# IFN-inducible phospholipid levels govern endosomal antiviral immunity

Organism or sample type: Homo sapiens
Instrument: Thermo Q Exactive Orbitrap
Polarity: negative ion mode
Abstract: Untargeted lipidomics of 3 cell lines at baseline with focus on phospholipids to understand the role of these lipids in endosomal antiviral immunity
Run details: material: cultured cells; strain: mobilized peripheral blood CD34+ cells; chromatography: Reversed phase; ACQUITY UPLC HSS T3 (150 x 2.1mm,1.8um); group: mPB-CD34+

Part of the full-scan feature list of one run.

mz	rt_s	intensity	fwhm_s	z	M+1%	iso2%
159.1022	553	1.3e4	219	-	-	-
209.1185	553	5.9e3	13	-	-	-
533.1936	554	6.9e3	30	-	-	-
239.1294	554	6.9e3	14	-	-	-
365.1419	554	6.5e3	8	-	-	-
491.3205	555	1.5e4	33	-	-	-
474.3114	555	1.1e4	7	-	-	-
183.0045	555	7.0e3	20	-	-	-
551.1961	555	6.8e3	6	-	-	-
203.0238	555	6.1e3	11	-	-	-
472.2421	557	1.7e4	148	-	-	-
178.8586	557	6.5e3	22	-	-	-
517.2170	557	6.4e3	19	-	-	-
333.2300	558	2.3e4	4	-	-	-
475.2016	558	6.0e3	8	-	-	-
355.2867	559	3.4e4	11	1	24	-
485.3502	559	1.1e4	5	-	-	-
293.2498	559	8.7e3	52	-	-	-
353.3074	559	7.4e3	5	-	-	-
774.5694	559	6.1e3	9	-	-	-
157.9005	560	1.1e4	148	-	-	-
508.1503	560	6.2e3	15	-	-	-
174.8606	560	5.0e3	12	-	-	-
381.1752	561	3.6e4	6	1	26	-
363.2529	561	2.5e4	6	-	-	-
349.2370	561	2.3e4	6	-	-	-
613.5261	561	1.8e4	6	1	46	-
366.2275	561	1.7e4	6	-	-	-
241.0728	561	7.4e3	29	-	-	-
197.0204	561	7.2e3	16	-	-	-
852.6177	561	7.1e3	11	-	-	-
295.2653	561	7.0e3	7	-	-	-
521.2679	562	2.2e4	5	-	-	-
328.1849	562	5.9e3	7	-	-	-
269.1770	562	5.8e3	5	-	-	-
183.1137	562	5.4e3	8	-	-	-
503.1506	563	6.9e3	39	-	-	-
172.1057	563	6.0e3	13	-	-	-
225.9268	563	5.1e3	11	-	-	-
524.3353	564	7.2e3	15	-	-	-
